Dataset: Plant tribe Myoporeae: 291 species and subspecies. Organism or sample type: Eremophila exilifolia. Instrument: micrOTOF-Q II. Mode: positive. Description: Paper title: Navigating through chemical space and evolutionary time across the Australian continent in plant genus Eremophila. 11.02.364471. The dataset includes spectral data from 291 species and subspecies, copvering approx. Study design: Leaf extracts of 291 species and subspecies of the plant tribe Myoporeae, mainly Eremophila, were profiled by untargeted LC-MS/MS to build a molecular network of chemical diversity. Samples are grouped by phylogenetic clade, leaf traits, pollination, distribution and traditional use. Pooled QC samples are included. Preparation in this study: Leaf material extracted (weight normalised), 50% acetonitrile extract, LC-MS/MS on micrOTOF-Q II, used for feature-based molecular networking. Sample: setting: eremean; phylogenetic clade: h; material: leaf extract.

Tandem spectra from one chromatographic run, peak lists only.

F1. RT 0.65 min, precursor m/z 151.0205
mz = [66.019, 67.018, 68.015, 68.982, 69.985, 70.982, 82.013, 83.015, 84.959, 86.992, 87.996, 96.987, 97.043, 99.029, 100.024, 105.003, 110.009, 111.010, 128.019, 129.016, 130.026];
intensity = [38, 12, 7, 100, 10, 14, 30, 5, 5, 30, 11, 27, 6, 4, 10, 8, 56, 11, 28, 8, 6];

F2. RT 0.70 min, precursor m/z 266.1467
mz = [84.957, 87.044, 104.107, 105.109, 108.961, 122.070, 126.971, 128.970, 137.010, 138.972, 144.050, 154.964, 172.972, 182.963, 183.958, 184.958, 200.970, 201.973, 202.982, 218.986, 219.986, 220.980];
intensity = [14, 15, 100, 9, 16, 70, 8, 12, 11, 17, 12, 16, 9, 41, 15, 14, 43, 16, 11, 32, 11, 15];

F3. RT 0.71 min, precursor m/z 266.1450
mz = [73.026, 87.043, 88.045, 97.034, 99.041, 104.107, 122.073, 123.075, 131.914, 138.972, 144.047, 146.044, 154.969, 158.925, 182.962, 184.968, 196.019, 200.973, 201.984, 202.971, 218.991, 219.986];
intensity = [10, 22, 9, 7, 10, 100, 49, 16, 9, 14, 17, 8, 7, 8, 36, 7, 7, 17, 12, 8, 13, 8];

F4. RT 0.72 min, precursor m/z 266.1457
mz = [60.083, 69.034, 73.031, 81.048, 85.028, 91.034, 99.044, 104.107, 122.068, 123.075, 138.967, 144.046, 154.972, 173.004, 182.961, 184.961, 200.970, 201.969, 202.971, 214.905, 218.984, 219.983];
intensity = [8, 5, 11, 5, 7, 5, 8, 100, 38, 11, 5, 7, 9, 6, 12, 8, 17, 13, 6, 7, 5, 6];

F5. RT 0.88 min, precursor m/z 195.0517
mz = [71.013, 77.038, 78.044, 79.055, 81.034, 81.070, 91.055, 92.061, 93.071, 103.054, 104.054, 105.044, 105.072, 121.065, 122.070, 131.050, 149.059];
intensity = [5, 47, 5, 11, 9, 14, 39, 6, 37, 27, 5, 8, 5, 100, 11, 5, 21];

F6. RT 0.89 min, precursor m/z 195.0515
mz = [77.039, 78.044, 79.054, 81.035, 81.070, 91.055, 93.070, 103.054, 105.044, 105.068, 107.049, 121.065, 122.068, 131.049, 149.060];
intensity = [43, 6, 13, 7, 17, 50, 38, 26, 6, 7, 5, 100, 10, 5, 19];

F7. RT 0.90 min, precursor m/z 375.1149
mz = [81.073, 93.071, 96.063, 97.029, 105.070, 109.062, 121.066, 127.039, 149.060, 150.061, 153.053, 159.046, 161.091, 163.094, 167.066, 177.055, 179.068, 195.067, 197.078, 213.084, 215.090, 373.167];
intensity = [8, 5, 6, 7, 7, 9, 26, 7, 100, 9, 8, 10, 6, 5, 10, 43, 22, 33, 6, 10, 9, 6];

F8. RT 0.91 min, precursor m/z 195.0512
mz = [77.039, 79.054, 81.032, 81.069, 91.054, 93.070, 95.050, 103.056, 105.070, 121.064, 122.070, 131.048, 149.060];
intensity = [39, 12, 6, 11, 42, 34, 6, 17, 9, 100, 7, 8, 18];

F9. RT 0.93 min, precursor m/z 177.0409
mz = [77.038, 79.056, 81.033, 88.051, 91.054, 92.059, 93.072, 94.080, 95.053, 103.054, 105.046, 105.070, 119.046, 121.064, 131.048, 133.062, 134.041, 134.093, 149.060, 159.045, 161.056, 162.031];
intensity = [98, 34, 9, 8, 100, 8, 34, 7, 14, 47, 13, 53, 11, 32, 21, 7, 8, 18, 33, 14, 15, 9];

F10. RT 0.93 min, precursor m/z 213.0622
mz = [77.037, 79.053, 81.032, 81.068, 91.054, 92.065, 93.069, 94.070, 103.054, 105.071, 111.037, 121.065, 122.064, 131.054, 133.067, 135.079, 148.085, 149.060, 151.088, 159.057, 177.052, 179.092];
intensity = [31, 18, 14, 26, 22, 7, 31, 6, 22, 18, 15, 100, 11, 11, 21, 6, 7, 46, 7, 10, 5, 6];

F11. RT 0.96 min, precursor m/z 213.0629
mz = [67.073, 71.029, 77.038, 79.055, 81.033, 81.069, 91.054, 93.071, 95.049, 103.054, 105.073, 106.047, 107.048, 109.062, 111.046, 121.065, 122.068, 123.082, 133.063, 148.087, 149.062, 159.043];
intensity = [6, 5, 18, 18, 5, 25, 19, 22, 7, 13, 15, 5, 9, 11, 9, 100, 6, 6, 13, 6, 18, 7];

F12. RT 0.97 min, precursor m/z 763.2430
mz = [145.052, 149.064, 163.063, 167.071, 177.054, 181.087, 191.075, 195.066, 196.079, 209.080, 210.082, 211.107, 213.071, 227.092, 228.089, 271.066, 304.150, 353.105, 357.120, 371.192, 403.178, 539.640];
intensity = [7, 16, 5, 8, 15, 13, 10, 53, 6, 60, 12, 9, 38, 100, 10, 6, 4, 7, 9, 4, 5, 5];

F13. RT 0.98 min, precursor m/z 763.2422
mz = [149.064, 167.071, 177.058, 179.072, 181.089, 182.073, 191.078, 195.066, 209.078, 210.086, 213.077, 227.089, 228.095];
intensity = [6, 4, 5, 4, 4, 4, 5, 46, 54, 4, 29, 100, 12];

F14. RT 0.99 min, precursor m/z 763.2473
mz = [149.062, 177.047, 181.082, 195.065, 209.080, 209.145, 213.077, 227.091, 228.089, 325.119, 433.113];
intensity = [12, 15, 6, 36, 42, 4, 43, 100, 15, 7, 5];

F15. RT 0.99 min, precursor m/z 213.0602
mz = [77.038, 79.054, 81.071, 91.057, 93.071, 103.054, 105.073, 111.044, 121.065, 122.066, 131.048, 133.063, 135.083, 149.057, 177.048];
intensity = [17, 23, 20, 15, 33, 16, 8, 7, 100, 10, 9, 11, 5, 25, 6];

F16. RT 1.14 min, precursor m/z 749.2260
mz = [149.062, 167.070, 177.055, 195.067, 196.067, 213.076, 214.080, 339.104];
intensity = [10, 5, 6, 100, 12, 74, 10, 4];

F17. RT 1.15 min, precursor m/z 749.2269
mz = [149.059, 167.069, 177.054, 195.066, 196.067, 213.077, 214.076, 357.115];
intensity = [7, 10, 9, 100, 8, 76, 9, 5];

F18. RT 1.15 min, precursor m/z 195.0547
mz = [77.039, 79.055, 81.071, 91.055, 92.057, 93.069, 95.046, 103.052, 121.064, 122.067, 131.051, 149.062, 150.068];
intensity = [44, 6, 11, 38, 6, 36, 6, 27, 100, 14, 5, 17, 5];

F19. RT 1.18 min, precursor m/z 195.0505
mz = [65.035, 71.020, 77.039, 79.054, 81.031, 81.070, 91.055, 92.057, 93.069, 94.071, 103.055, 105.039, 105.068, 121.065, 122.070, 149.060];
intensity = [5, 7, 37, 10, 8, 10, 53, 4, 54, 6, 28, 6, 7, 100, 11, 24];

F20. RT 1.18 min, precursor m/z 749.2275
mz = [149.061, 167.073, 177.055, 195.065, 196.069, 213.076, 214.080];
intensity = [6, 5, 11, 100, 10, 79, 8];

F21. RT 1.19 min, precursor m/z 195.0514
mz = [77.039, 79.055, 81.031, 81.069, 91.054, 93.070, 103.053, 105.047, 105.072, 121.065, 122.068, 131.048, 149.059, 177.050];
intensity = [31, 10, 8, 15, 41, 28, 24, 5, 4, 100, 6, 4, 21, 7];

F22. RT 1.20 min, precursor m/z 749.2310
mz = [149.060, 167.073, 177.053, 195.065, 196.066, 213.075, 214.080];
intensity = [11, 7, 12, 100, 12, 81, 10];

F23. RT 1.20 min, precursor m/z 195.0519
mz = [65.037, 77.037, 79.054, 81.033, 81.070, 91.055, 93.069, 94.071, 102.049, 103.054, 105.044, 105.069, 121.065, 122.068, 131.048, 149.060, 159.041];
intensity = [6, 57, 13, 9, 15, 45, 56, 6, 4, 40, 8, 6, 100, 8, 8, 21, 5];

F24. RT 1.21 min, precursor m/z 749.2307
mz = [149.058, 167.070, 177.054, 195.066, 196.067, 213.076, 214.078];
intensity = [8, 5, 9, 100, 12, 85, 10];

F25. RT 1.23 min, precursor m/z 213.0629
mz = [77.040, 79.055, 81.035, 81.068, 91.056, 93.071, 95.049, 103.053, 104.059, 105.070, 121.065, 122.065, 131.044, 147.050, 149.057];
intensity = [18, 16, 5, 15, 20, 12, 5, 19, 6, 10, 100, 8, 6, 6, 25];

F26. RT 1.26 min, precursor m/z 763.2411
mz = [149.059, 177.051, 178.053, 181.082, 195.064, 196.069, 209.080, 210.084, 213.076, 214.075, 227.091, 228.095, 339.100];
intensity = [12, 10, 4, 8, 52, 8, 87, 10, 47, 7, 100, 21, 5];

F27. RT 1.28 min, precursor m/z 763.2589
mz = [149.061, 163.058, 167.069, 177.053, 181.087, 191.063, 195.064, 196.066, 209.082, 210.087, 211.097, 213.076, 214.085, 227.092, 228.095, 325.144, 375.125];
intensity = [10, 6, 4, 16, 8, 4, 59, 7, 73, 10, 5, 44, 5, 100, 11, 6, 6];

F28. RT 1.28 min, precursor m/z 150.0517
mz = [65.036, 77.038, 78.042, 79.054, 81.034, 91.055, 93.070, 95.048, 103.054, 105.046, 121.066];
intensity = [5, 100, 11, 7, 8, 56, 9, 5, 15, 7, 20];

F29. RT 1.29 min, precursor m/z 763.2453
mz = [145.056, 149.058, 163.071, 167.075, 177.053, 181.088, 191.067, 195.065, 196.072, 209.082, 210.083, 213.074, 214.079, 227.092, 228.096, 229.094, 325.117];
intensity = [6, 17, 4, 6, 20, 6, 5, 67, 8, 67, 8, 54, 5, 100, 15, 6, 5];

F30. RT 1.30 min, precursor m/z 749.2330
mz = [149.060, 167.070, 177.055, 195.065, 196.069, 213.076, 214.078];
intensity = [8, 6, 9, 100, 11, 85, 9];

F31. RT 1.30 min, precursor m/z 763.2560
mz = [149.058, 177.057, 181.084, 195.066, 196.064, 209.081, 210.091, 213.076, 227.092, 228.097, 325.110];
intensity = [7, 10, 5, 60, 6, 60, 5, 44, 100, 9, 4];

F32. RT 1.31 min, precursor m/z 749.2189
mz = [149.060, 167.071, 177.054, 195.066, 196.068, 213.076, 214.082];
intensity = [8, 8, 8, 100, 11, 78, 7];

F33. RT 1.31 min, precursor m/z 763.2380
mz = [149.060, 163.060, 177.054, 181.084, 195.067, 195.134, 196.068, 209.082, 210.083, 213.078, 214.088, 227.093, 228.104, 325.112, 357.121];
intensity = [8, 11, 10, 5, 40, 4, 4, 62, 11, 40, 4, 100, 7, 6, 5];

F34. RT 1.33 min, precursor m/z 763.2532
mz = [121.061, 149.059, 163.058, 167.066, 177.056, 181.086, 191.064, 195.064, 196.061, 209.081, 210.090, 211.091, 213.075, 214.083, 227.091, 228.092, 229.100];
intensity = [7, 6, 6, 5, 9, 7, 4, 49, 6, 80, 7, 4, 36, 5, 100, 16, 5];

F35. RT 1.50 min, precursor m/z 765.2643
mz = [149.062, 179.068, 180.072, 182.109, 197.081, 209.082, 209.196, 210.092, 213.079, 215.092, 227.091, 228.096, 323.115];
intensity = [11, 11, 5, 4, 14, 61, 4, 9, 5, 13, 100, 13, 5];

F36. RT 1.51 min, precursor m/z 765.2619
mz = [149.063, 150.060, 163.082, 167.075, 177.055, 179.069, 182.112, 197.078, 209.081, 210.083, 211.095, 213.068, 215.095, 227.090, 228.093, 229.094, 325.162];
intensity = [8, 5, 8, 6, 10, 13, 7, 39, 94, 13, 7, 10, 10, 100, 30, 5, 5];

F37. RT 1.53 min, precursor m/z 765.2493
mz = [149.062, 163.059, 177.056, 179.069, 191.066, 195.067, 197.083, 197.201, 198.100, 209.081, 210.085, 213.070, 215.095, 227.091, 228.096, 229.105, 438.982];
intensity = [8, 7, 12, 25, 7, 10, 18, 4, 4, 83, 11, 6, 9, 100, 12, 5, 5];

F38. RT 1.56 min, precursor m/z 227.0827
mz = [77.043, 79.052, 80.989, 81.068, 84.077, 91.054, 93.074, 103.055, 105.042, 105.937, 107.049, 109.063, 111.042, 121.064, 122.068, 131.052, 147.041, 149.060, 150.064, 168.067];
intensity = [15, 6, 6, 21, 6, 25, 16, 10, 8, 5, 6, 9, 8, 100, 7, 15, 6, 38, 6, 6];

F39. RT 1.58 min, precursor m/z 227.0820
mz = [77.037, 79.053, 81.031, 81.070, 91.055, 91.102, 93.070, 95.051, 98.978, 103.053, 105.069, 107.049, 109.061, 119.050, 121.065, 122.073, 131.047, 133.068, 149.060, 159.047];
intensity = [9, 9, 6, 20, 22, 6, 25, 6, 8, 16, 17, 5, 9, 5, 100, 6, 12, 9, 55, 11];

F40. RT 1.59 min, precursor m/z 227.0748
mz = [77.038, 79.053, 81.030, 81.069, 82.042, 91.055, 93.070, 103.055, 105.072, 119.051, 120.057, 121.065, 121.102, 122.066, 131.049, 133.067, 135.047, 149.057, 159.039, 183.059];
intensity = [19, 11, 7, 16, 4, 22, 21, 20, 4, 11, 5, 100, 6, 13, 19, 6, 5, 46, 8, 6];

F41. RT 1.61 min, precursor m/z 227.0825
mz = [77.037, 79.053, 81.032, 81.070, 91.057, 93.071, 103.055, 105.068, 107.048, 111.045, 119.079, 121.065, 122.071, 131.047, 149.059, 150.063, 159.043, 161.063];
intensity = [18, 7, 9, 24, 26, 28, 12, 6, 5, 6, 5, 100, 11, 14, 48, 11, 11, 5];

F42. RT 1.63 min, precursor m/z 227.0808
mz = [77.038, 79.056, 80.055, 81.071, 91.056, 93.069, 103.053, 105.069, 107.050, 121.064, 122.066, 122.090, 123.043, 131.050, 131.097, 147.040, 149.062, 150.065, 177.055, 187.140, 210.047];
intensity = [32, 7, 4, 14, 17, 30, 33, 10, 6, 100, 8, 5, 5, 16, 4, 7, 41, 9, 5, 5, 5];

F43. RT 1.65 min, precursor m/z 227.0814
mz = [53.039, 77.038, 79.053, 81.034, 81.069, 81.100, 91.057, 93.070, 103.054, 105.040, 105.066, 105.088, 107.048, 121.065, 122.065, 122.096, 130.032, 131.049, 149.059, 150.061, 153.054, 159.040];
intensity = [5, 22, 9, 6, 24, 4, 16, 39, 17, 6, 12, 9, 7, 100, 9, 5, 5, 12, 36, 8, 5, 9];

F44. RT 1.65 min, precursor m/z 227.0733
mz = [77.039, 79.055, 81.031, 81.069, 91.054, 93.069, 103.053, 105.067, 107.046, 109.064, 119.066, 121.064, 122.066, 131.048, 133.088, 149.059, 150.063, 159.047, 164.086, 191.072];
intensity = [23, 12, 8, 12, 20, 38, 24, 7, 12, 8, 6, 100, 23, 10, 6, 46, 8, 8, 6, 5];

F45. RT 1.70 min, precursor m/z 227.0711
mz = [77.040, 78.047, 79.057, 81.034, 81.070, 91.053, 93.071, 94.067, 103.056, 105.067, 107.048, 111.041, 117.112, 121.065, 122.066, 131.047, 133.063, 149.059, 150.061, 159.062, 163.078, 179.069];
intensity = [13, 9, 20, 9, 9, 39, 58, 6, 17, 17, 11, 5, 6, 100, 7, 14, 11, 85, 10, 5, 9, 9];

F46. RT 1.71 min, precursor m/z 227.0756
mz = [77.039, 79.055, 81.034, 81.070, 91.056, 93.068, 103.055, 105.043, 105.072, 107.048, 111.061, 120.088, 121.065, 122.073, 131.048, 133.069, 149.059, 150.066, 159.045, 165.079, 177.062];
intensity = [22, 11, 9, 30, 21, 33, 21, 5, 11, 8, 5, 5, 100, 7, 16, 7, 48, 9, 8, 6, 10];

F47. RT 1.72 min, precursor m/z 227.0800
mz = [77.038, 79.064, 81.033, 81.071, 91.054, 93.071, 94.079, 103.054, 105.069, 107.047, 109.036, 109.062, 119.046, 121.065, 122.071, 128.949, 131.048, 133.109, 149.060, 150.064, 150.089, 177.052];
intensity = [17, 5, 6, 6, 17, 36, 5, 29, 12, 7, 7, 4, 5, 100, 9, 5, 8, 5, 46, 6, 7, 7];

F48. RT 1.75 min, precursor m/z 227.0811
mz = [77.039, 79.057, 81.033, 81.067, 91.054, 93.069, 95.087, 103.057, 105.067, 107.046, 113.962, 119.060, 121.066, 122.066, 131.048, 145.926, 149.061, 150.063, 151.077, 159.042, 163.069, 177.059];
intensity = [12, 8, 6, 22, 35, 49, 5, 17, 11, 10, 6, 6, 100, 10, 10, 7, 39, 11, 8, 9, 6, 6];

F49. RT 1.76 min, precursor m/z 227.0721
mz = [77.040, 79.055, 81.044, 81.072, 85.021, 91.054, 93.070, 95.050, 103.056, 105.069, 107.049, 109.069, 121.064, 122.071, 131.053, 132.061, 149.060, 150.053, 159.044, 177.056];
intensity = [18, 14, 7, 16, 4, 38, 45, 11, 20, 7, 10, 7, 100, 6, 7, 4, 40, 5, 8, 7];

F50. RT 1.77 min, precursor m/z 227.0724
mz = [66.055, 77.037, 79.054, 81.071, 91.055, 93.069, 95.084, 103.053, 105.069, 109.062, 111.065, 119.072, 120.059, 121.067, 122.068, 122.109, 131.048, 133.065, 149.060, 153.099, 177.047, 191.081];
intensity = [6, 27, 8, 14, 38, 35, 5, 37, 8, 8, 6, 6, 6, 100, 11, 7, 21, 8, 60, 7, 5, 9];

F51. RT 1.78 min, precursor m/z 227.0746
mz = [77.037, 79.054, 81.035, 91.054, 93.069, 93.103, 103.056, 105.069, 107.050, 108.040, 119.048, 121.064, 122.069, 131.046, 132.053, 135.089, 149.058, 150.064, 153.054, 159.043, 163.070, 177.051];
intensity = [33, 8, 11, 32, 37, 6, 16, 14, 15, 6, 8, 100, 12, 20, 8, 7, 57, 10, 6, 9, 6, 8];

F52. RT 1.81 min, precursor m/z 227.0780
mz = [77.038, 79.054, 81.031, 81.070, 83.009, 91.056, 93.069, 94.065, 103.053, 105.070, 107.047, 121.066, 122.069, 131.050, 133.069, 148.051, 149.059, 177.057];
intensity = [23, 11, 6, 7, 6, 12, 40, 5, 17, 6, 9, 100, 11, 13, 6, 6, 46, 5];

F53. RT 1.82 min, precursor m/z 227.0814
mz = [77.039, 79.052, 81.034, 81.068, 91.055, 91.109, 93.071, 103.053, 104.111, 105.935, 107.045, 109.063, 116.061, 121.064, 122.072, 131.045, 133.059, 147.041, 149.059, 150.070, 151.047, 189.087];
intensity = [29, 6, 12, 25, 29, 7, 34, 24, 6, 6, 18, 9, 6, 100, 9, 7, 8, 8, 47, 7, 6, 6];

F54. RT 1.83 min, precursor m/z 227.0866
mz = [77.037, 79.053, 81.035, 81.071, 91.054, 93.070, 100.933, 103.055, 105.070, 106.050, 121.066, 131.047, 133.063, 133.105, 135.079, 143.008, 147.031, 149.060, 150.063, 159.048, 177.056, 179.067];
intensity = [19, 9, 4, 14, 36, 34, 5, 16, 6, 5, 100, 9, 15, 5, 6, 5, 4, 38, 6, 7, 5, 4];

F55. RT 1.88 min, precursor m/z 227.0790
mz = [77.037, 80.053, 81.033, 81.069, 83.010, 91.055, 93.071, 103.054, 105.071, 107.051, 111.042, 119.079, 121.065, 122.068, 131.048, 133.077, 134.040, 135.076, 149.060, 150.067, 151.040, 159.045];
intensity = [17, 5, 8, 15, 6, 28, 50, 36, 8, 7, 6, 4, 100, 7, 8, 7, 4, 6, 41, 6, 5, 7];

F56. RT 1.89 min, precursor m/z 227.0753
mz = [77.037, 79.054, 81.034, 81.070, 91.056, 93.070, 95.085, 97.027, 103.054, 105.070, 107.048, 108.055, 111.043, 121.064, 131.052, 149.061, 150.062, 177.052, 191.076];
intensity = [13, 17, 5, 13, 25, 37, 9, 10, 17, 19, 18, 5, 6, 100, 15, 44, 7, 7, 4];

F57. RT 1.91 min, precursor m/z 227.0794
mz = [77.039, 79.060, 81.034, 81.069, 91.054, 93.071, 95.050, 103.056, 105.073, 107.049, 109.062, 119.050, 121.064, 131.047, 133.063, 134.034, 135.072, 148.076, 149.062, 150.056, 177.114, 191.070];
intensity = [36, 8, 17, 25, 21, 24, 9, 24, 13, 13, 7, 6, 100, 12, 6, 5, 6, 8, 55, 6, 5, 6];

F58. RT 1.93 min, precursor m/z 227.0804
mz = [77.038, 79.054, 81.069, 91.055, 93.070, 103.052, 105.082, 107.048, 109.064, 120.056, 121.066, 122.071, 128.933, 131.051, 145.925, 148.072, 149.059, 150.063, 159.050, 177.058];
intensity = [32, 20, 13, 20, 42, 39, 10, 18, 7, 6, 100, 7, 7, 20, 7, 6, 45, 8, 8, 6];

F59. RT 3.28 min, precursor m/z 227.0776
mz = [77.041, 79.056, 81.033, 81.070, 91.055, 93.072, 103.058, 105.069, 109.058, 111.042, 121.066, 122.069, 131.051, 133.063, 146.961, 149.060, 150.062, 162.075, 191.079];
intensity = [16, 12, 7, 13, 21, 18, 13, 7, 6, 10, 100, 9, 16, 10, 7, 27, 5, 5, 6];

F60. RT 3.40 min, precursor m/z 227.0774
mz = [67.063, 71.011, 77.041, 79.054, 81.034, 81.069, 91.052, 93.070, 95.048, 103.054, 105.068, 107.051, 109.063, 121.063, 122.062, 149.060, 163.083, 177.052, 191.098];
intensity = [5, 4, 7, 8, 5, 7, 27, 27, 4, 14, 5, 5, 5, 100, 6, 35, 5, 6, 5];

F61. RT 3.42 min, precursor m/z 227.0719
mz = [71.011, 71.046, 77.037, 81.067, 91.055, 93.071, 95.048, 103.054, 105.069, 107.051, 111.040, 113.956, 119.047, 121.064, 122.071, 131.044, 132.062, 145.941, 149.057, 159.041, 163.954, 191.105];
intensity = [8, 6, 48, 24, 30, 39, 7, 28, 14, 12, 11, 6, 9, 100, 9, 12, 7, 7, 52, 9, 6, 6];

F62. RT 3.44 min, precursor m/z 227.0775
mz = [71.015, 77.039, 79.054, 81.032, 81.071, 91.055, 93.070, 95.048, 103.054, 105.042, 105.072, 111.043, 121.064, 122.065, 131.050, 135.079, 149.060, 150.062, 151.064, 159.047];
intensity = [5, 8, 12, 6, 13, 15, 43, 8, 13, 4, 6, 6, 100, 13, 12, 7, 43, 7, 5, 5];

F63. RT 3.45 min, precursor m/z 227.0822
mz = [77.040, 79.053, 81.033, 91.053, 93.069, 94.071, 95.048, 95.082, 100.924, 103.052, 105.069, 107.049, 119.087, 121.065, 122.071, 131.053, 133.065, 149.061, 150.065, 159.051, 177.041, 177.064];
intensity = [14, 11, 15, 14, 42, 5, 8, 6, 5, 13, 6, 5, 8, 100, 4, 13, 5, 43, 11, 5, 6, 8];
